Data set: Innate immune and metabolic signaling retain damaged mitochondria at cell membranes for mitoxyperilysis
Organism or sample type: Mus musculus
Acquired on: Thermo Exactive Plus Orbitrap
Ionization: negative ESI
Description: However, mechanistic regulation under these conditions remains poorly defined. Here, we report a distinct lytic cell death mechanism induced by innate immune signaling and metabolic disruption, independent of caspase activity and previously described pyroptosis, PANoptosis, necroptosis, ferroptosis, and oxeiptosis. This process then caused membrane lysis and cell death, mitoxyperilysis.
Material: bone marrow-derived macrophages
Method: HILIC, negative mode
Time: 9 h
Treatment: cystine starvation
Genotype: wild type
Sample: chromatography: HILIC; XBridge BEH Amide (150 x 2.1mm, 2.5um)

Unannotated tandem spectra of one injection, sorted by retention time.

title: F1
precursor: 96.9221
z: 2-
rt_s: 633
> [62.511,5]
> [69.034,11]
> [78.959,56]
> [81.953,22]
> [90.154,5]
> [90.310,6]
> [91.633,9]
> [96.922,999]
END

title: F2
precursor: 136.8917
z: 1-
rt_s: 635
> [93.034,27]
> [99.926,12]
> [136.892,999]
END

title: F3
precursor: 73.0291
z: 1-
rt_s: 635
> [55.018,34]
> [59.005,7]
> [73.029,999]
END

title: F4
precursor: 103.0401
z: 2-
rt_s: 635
> [57.034,323]
> [59.013,367]
> [73.029,999]
> [103.040,706]
END

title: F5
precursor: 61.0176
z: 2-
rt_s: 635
> [61.018,999]
END

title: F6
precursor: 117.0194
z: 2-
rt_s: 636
> [59.013,45]
> [71.050,41]
> [73.029,999]
> [99.009,88]
> [99.926,225]
> [117.019,321]
END

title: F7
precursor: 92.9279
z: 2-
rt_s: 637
> [92.928,999]
> [93.034,47]
END

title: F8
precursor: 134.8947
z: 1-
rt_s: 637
> [99.926,13]
> [134.895,999]
END

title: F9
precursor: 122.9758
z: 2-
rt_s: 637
> [64.970,22]
> [79.957,628]
> [94.981,540]
> [122.976,999]
END

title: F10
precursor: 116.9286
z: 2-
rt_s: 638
> [59.013,29]
> [73.029,598]
> [99.009,48]
> [99.926,107]
> [116.929,999]
END

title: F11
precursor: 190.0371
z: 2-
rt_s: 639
> [84.045,42]
> [98.061,70]
> [112.040,31]
> [119.036,53]
> [142.051,204]
> [147.031,637]
> [148.015,62]
> [148.044,263]
> [190.037,999]
END

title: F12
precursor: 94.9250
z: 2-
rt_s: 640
> [76.970,5]
> [79.957,126]
> [94.925,999]
END

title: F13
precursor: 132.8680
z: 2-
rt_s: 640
> [75.008,11]
> [91.633,18]
> [132.868,999]
END

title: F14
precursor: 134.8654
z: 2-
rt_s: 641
> [99.926,21]
> [134.866,999]
END

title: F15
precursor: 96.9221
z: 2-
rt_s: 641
> [55.715,6]
> [59.507,5]
> [60.393,6]
> [61.177,7]
> [64.568,6]
> [68.152,7]
> [69.034,13]
> [74.872,6]
> [75.116,7]
> [75.557,6]
> [78.959,48]
> [81.953,45]
> [88.226,7]
> [91.634,73]
> [96.922,999]
END

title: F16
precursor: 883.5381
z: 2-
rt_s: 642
> [78.959,286]
> [96.970,92]
> [152.996,294]
> [223.001,129]
> [241.012,651]
> [259.022,70]
> [259.243,73]
> [281.249,999]
> [297.038,59]
> [303.233,603]
> [315.049,43]
> [417.241,45]
> [579.295,35]
END

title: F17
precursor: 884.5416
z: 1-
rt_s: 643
> [78.959,461]
> [96.970,152]
> [152.996,482]
> [153.999,36]
> [223.001,207]
> [241.012,924]
> [242.015,140]
> [259.022,98]
> [259.243,64]
> [260.247,37]
> [281.249,999]
> [282.252,638]
> [283.264,96]
> [297.038,83]
> [303.233,602]
> [304.237,407]
> [315.049,67]
> [417.242,37]
> [580.299,31]
END

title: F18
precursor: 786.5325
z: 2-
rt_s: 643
> [78.959,393]
> [96.970,61]
> [152.996,680]
> [279.233,183]
> [281.249,999]
> [283.264,524]
END

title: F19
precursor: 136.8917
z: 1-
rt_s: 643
> [93.035,29]
> [99.926,11]
> [136.892,999]
END

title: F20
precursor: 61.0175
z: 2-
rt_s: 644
> [61.018,999]
END

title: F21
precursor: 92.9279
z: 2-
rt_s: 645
> [92.928,999]
> [93.035,80]
END

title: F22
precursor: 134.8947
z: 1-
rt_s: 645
> [99.926,13]
> [134.895,999]
END

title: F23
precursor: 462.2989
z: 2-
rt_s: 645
> [78.959,812]
> [122.001,33]
> [140.012,737]
> [152.996,86]
> [196.038,999]
> [265.254,497]
> [401.246,112]
> [462.299,420]
END

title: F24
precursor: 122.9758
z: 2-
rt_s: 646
> [64.970,25]
> [79.957,667]
> [94.981,559]
> [122.976,999]
END

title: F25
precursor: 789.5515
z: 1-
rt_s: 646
> [78.959,553]
> [96.970,85]
> [152.996,890]
> [153.999,75]
> [168.043,53]
> [281.249,358]
> [282.252,279]
> [283.264,999]
> [284.268,770]
> [420.260,33]
END

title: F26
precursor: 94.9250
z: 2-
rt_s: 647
> [76.970,6]
> [79.957,128]
> [94.925,999]
END

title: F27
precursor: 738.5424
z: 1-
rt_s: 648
> [78.959,629]
> [168.043,999]
> [169.047,115]
> [688.551,250]
END

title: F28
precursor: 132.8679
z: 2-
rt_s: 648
> [63.585,7]
> [75.008,17]
> [91.633,17]
> [132.868,999]
END

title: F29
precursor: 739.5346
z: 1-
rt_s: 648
> [78.959,585]
> [168.043,999]
> [169.047,40]
> [687.548,183]
> [689.555,59]
END

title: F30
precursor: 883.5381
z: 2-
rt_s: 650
> [78.959,308]
> [96.970,94]
> [152.996,347]
> [223.001,149]
> [241.012,746]
> [255.233,120]
> [259.022,87]
> [259.243,76]
> [281.249,999]
> [283.264,51]
> [297.038,66]
> [303.233,594]
> [315.049,49]
> [329.249,55]
> [417.241,44]
> [579.295,34]
END

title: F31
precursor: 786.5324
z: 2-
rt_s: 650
> [78.959,431]
> [96.970,80]
> [152.996,777]
> [279.233,220]
> [281.249,999]
> [283.264,679]
END

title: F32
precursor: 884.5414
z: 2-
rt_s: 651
> [78.959,482]
> [91.634,34]
> [96.970,153]
> [152.996,502]
> [223.001,184]
> [224.005,31]
> [241.012,999]
> [242.015,128]
> [255.233,119]
> [256.236,70]
> [259.022,128]
> [259.243,76]
> [260.246,36]
> [281.249,841]
> [282.252,488]
> [283.264,276]
> [297.038,82]
> [303.233,554]
> [304.237,328]
> [315.048,53]
> [329.249,49]
> [330.252,43]
END

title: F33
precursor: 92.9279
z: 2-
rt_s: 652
> [92.928,999]
> [93.035,66]
END

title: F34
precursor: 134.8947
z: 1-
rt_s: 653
> [99.926,13]
> [134.895,999]
END

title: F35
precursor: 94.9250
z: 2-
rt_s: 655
> [79.957,172]
> [94.925,999]
END

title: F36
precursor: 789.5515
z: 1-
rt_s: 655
> [78.959,512]
> [96.970,84]
> [152.996,839]
> [153.999,67]
> [281.249,344]
> [282.252,232]
> [283.264,999]
> [284.268,696]
> [420.260,35]
END

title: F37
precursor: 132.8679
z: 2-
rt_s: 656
> [75.009,9]
> [91.634,7]
> [132.868,999]
END

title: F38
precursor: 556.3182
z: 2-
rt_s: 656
> [78.959,31]
> [224.069,117]
> [281.249,999]
END

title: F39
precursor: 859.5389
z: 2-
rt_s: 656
> [78.959,420]
> [96.970,119]
> [152.996,447]
> [223.001,244]
> [241.012,999]
> [255.233,554]
> [256.236,37]
> [259.022,110]
> [277.217,95]
> [279.233,880]
> [281.249,962]
> [283.264,113]
> [297.039,75]
> [305.249,514]
> [315.049,55]
> [391.226,32]
> [417.242,42]
> [579.296,44]
> [859.542,32]
END

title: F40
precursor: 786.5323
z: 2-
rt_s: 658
> [78.959,425]
> [96.970,69]
> [152.996,810]
> [279.233,218]
> [281.249,999]
> [283.264,711]
END
